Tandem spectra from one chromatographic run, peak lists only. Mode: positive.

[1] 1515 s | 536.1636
mz:147.0652 int:5
mz:149.0444 int:58
mz:167.0549 int:14
mz:221.0837 int:12
mz:223.0627 int:11
mz:225.0422 int:5
mz:239.0942 int:6
mz:281.0503 int:73
mz:299.0608 int:100
mz:326.9644 int:7
mz:341.0165 int:9
mz:344.9753 int:24
mz:359.0272 int:15
mz:415.0351 int:40

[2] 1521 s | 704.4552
mz:184.0762 int:4
mz:255.2207 int:32
mz:287.1111 int:24
mz:441.3708 int:26
mz:487.3399 int:100
mz:569.4196 int:5
mz:627.4860 int:26
mz:687.4786 int:6

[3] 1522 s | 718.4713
mz:241.2318 int:82
mz:315.1978 int:43
mz:441.3777 int:100
mz:501.3021 int:72
mz:641.4878 int:81
mz:700.8018 int:4
mz:701.5530 int:9

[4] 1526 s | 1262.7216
mz:287.1643 int:14
mz:301.2152 int:9
mz:373.1995 int:7
mz:427.3267 int:41
mz:441.4364 int:10
mz:473.2728 int:19
mz:487.3542 int:30
mz:501.3332 int:4
mz:613.4834 int:43
mz:627.4719 int:31
mz:659.4200 int:10
mz:673.4500 int:53
mz:741.5811 int:6
mz:799.5374 int:47
mz:801.5063 int:9
mz:813.5844 int:69
mz:859.5052 int:100
mz:927.5349 int:4
mz:941.6940 int:10
mz:985.6975 int:23
mz:987.5818 int:29
mz:999.7694 int:89
mz:1045.5879 int:79
mz:1046.2406 int:6
mz:1113.7566 int:6
mz:1127.8082 int:24
mz:1185.8008 int:48

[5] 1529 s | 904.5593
mz:101.0595 int:20
mz:111.0438 int:11
mz:115.0750 int:45
mz:129.0542 int:9
mz:169.0854 int:5
mz:183.1010 int:16
mz:187.0958 int:16
mz:201.1115 int:10
mz:241.1430 int:14
mz:241.2155 int:100
mz:255.1583 int:10
mz:301.1637 int:22
mz:315.1793 int:9
mz:427.3044 int:14
mz:441.3196 int:11

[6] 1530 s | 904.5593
mz:241.1949 int:53
mz:241.8222 int:5
mz:301.1675 int:31
mz:315.1964 int:17
mz:427.3664 int:33
mz:441.3812 int:77
mz:501.3371 int:79
mz:627.5045 int:97
mz:629.4118 int:14
mz:641.5450 int:52
mz:687.4644 int:100
mz:755.5317 int:7
mz:769.5446 int:6
mz:827.6125 int:83
mz:887.6283 int:5

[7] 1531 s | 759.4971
mz:149.0443 int:21
mz:167.0547 int:4
mz:184.0726 int:100
mz:185.0763 int:10
mz:187.0955 int:12
mz:221.0829 int:10
mz:225.0419 int:8
mz:239.0941 int:5
mz:281.0500 int:14
mz:282.0504 int:9
mz:299.0602 int:23
mz:300.0611 int:12
mz:341.0169 int:8
mz:342.0162 int:8
mz:355.0677 int:6
mz:356.0690 int:7
mz:359.0269 int:13
mz:360.0271 int:12
mz:415.0348 int:8
mz:416.0357 int:10

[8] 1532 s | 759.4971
mz:184.0715 int:39
mz:185.1040 int:5
mz:281.0655 int:81
mz:282.0727 int:58
mz:283.0754 int:5
mz:300.1184 int:7
mz:341.1464 int:8
mz:342.1213 int:15
mz:355.1821 int:8
mz:356.0906 int:8
mz:373.3286 int:9
mz:415.1079 int:5
mz:427.4139 int:5
mz:429.2184 int:35
mz:430.1566 int:42
mz:503.1537 int:47
mz:504.1488 int:100
mz:520.5464 int:6
mz:559.3500 int:6
mz:605.7686 int:5
mz:613.2830 int:5
mz:687.5143 int:5
mz:693.9407 int:5
mz:696.3405 int:8
mz:699.3175 int:5
mz:701.4678 int:10
mz:741.6025 int:28
mz:742.5367 int:20

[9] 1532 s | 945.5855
mz:101.0593 int:47
mz:107.0896 int:4
mz:108.9972 int:5
mz:111.0438 int:100
mz:129.0543 int:36
mz:130.0569 int:5
mz:149.0233 int:12
mz:169.0856 int:22
mz:183.1005 int:29
mz:185.1534 int:11
mz:187.0957 int:91
mz:188.1003 int:12
mz:201.1115 int:30
mz:214.1172 int:5
mz:227.1263 int:10
mz:241.1432 int:31
mz:242.1477 int:8
mz:245.1376 int:5
mz:255.1576 int:9
mz:259.1546 int:8
mz:292.0635 int:6
mz:360.8282 int:5
mz:373.1828 int:19
mz:387.1991 int:8
mz:540.0197 int:5
mz:615.4294 int:4
mz:746.3376 int:5
mz:799.5558 int:5

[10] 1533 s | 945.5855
mz:301.2734 int:18
mz:373.3050 int:16
mz:573.4550 int:24
mz:575.3925 int:16
mz:608.1935 int:15
mz:681.6566 int:19
mz:718.2311 int:20
mz:747.5367 int:22
mz:757.2426 int:26
mz:775.4321 int:16
mz:784.8868 int:17
mz:785.5891 int:18
mz:795.4712 int:22
mz:804.1833 int:18
mz:806.4159 int:16
mz:819.0802 int:32
mz:823.2292 int:15
mz:835.5436 int:17
mz:851.2341 int:47
mz:853.4254 int:18
mz:858.8855 int:28
mz:876.2240 int:23
mz:879.3263 int:15
mz:880.2885 int:40
mz:885.3071 int:23
mz:895.5104 int:18
mz:926.8325 int:38
mz:927.9363 int:100

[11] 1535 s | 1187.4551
mz:416.7092 int:10
mz:569.6072 int:23
mz:659.6158 int:20
mz:694.0568 int:12
mz:728.7039 int:32
mz:746.8043 int:16
mz:847.5798 int:10
mz:860.6069 int:28
mz:914.4600 int:31
mz:931.7333 int:33
mz:965.8470 int:15
mz:1000.1504 int:10
mz:1008.9028 int:17
mz:1037.8713 int:86
mz:1042.3864 int:15
mz:1044.7716 int:16
mz:1048.8760 int:50
mz:1050.4740 int:11
mz:1059.9583 int:7
mz:1086.8672 int:18
mz:1089.5359 int:23
mz:1095.7368 int:100
mz:1099.3992 int:92
mz:1100.9803 int:15
mz:1114.0403 int:24
mz:1153.0253 int:21
mz:1159.9275 int:38
mz:1169.9126 int:17

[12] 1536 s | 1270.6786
mz:118.1074 int:22
mz:242.7592 int:23
mz:262.7622 int:27
mz:507.1998 int:23
mz:561.9734 int:21
mz:589.2022 int:27
mz:596.6307 int:23
mz:867.3467 int:27
mz:933.6107 int:30
mz:1159.5360 int:46
mz:1270.6750 int:100

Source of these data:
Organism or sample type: Homo sapiens
Mass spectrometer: LTQ Orbitrap Velos
Material: primary lung fibroblasts
Method: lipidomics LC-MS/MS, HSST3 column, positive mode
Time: 0 h
Treatment: icMERS-CoV infection
Title: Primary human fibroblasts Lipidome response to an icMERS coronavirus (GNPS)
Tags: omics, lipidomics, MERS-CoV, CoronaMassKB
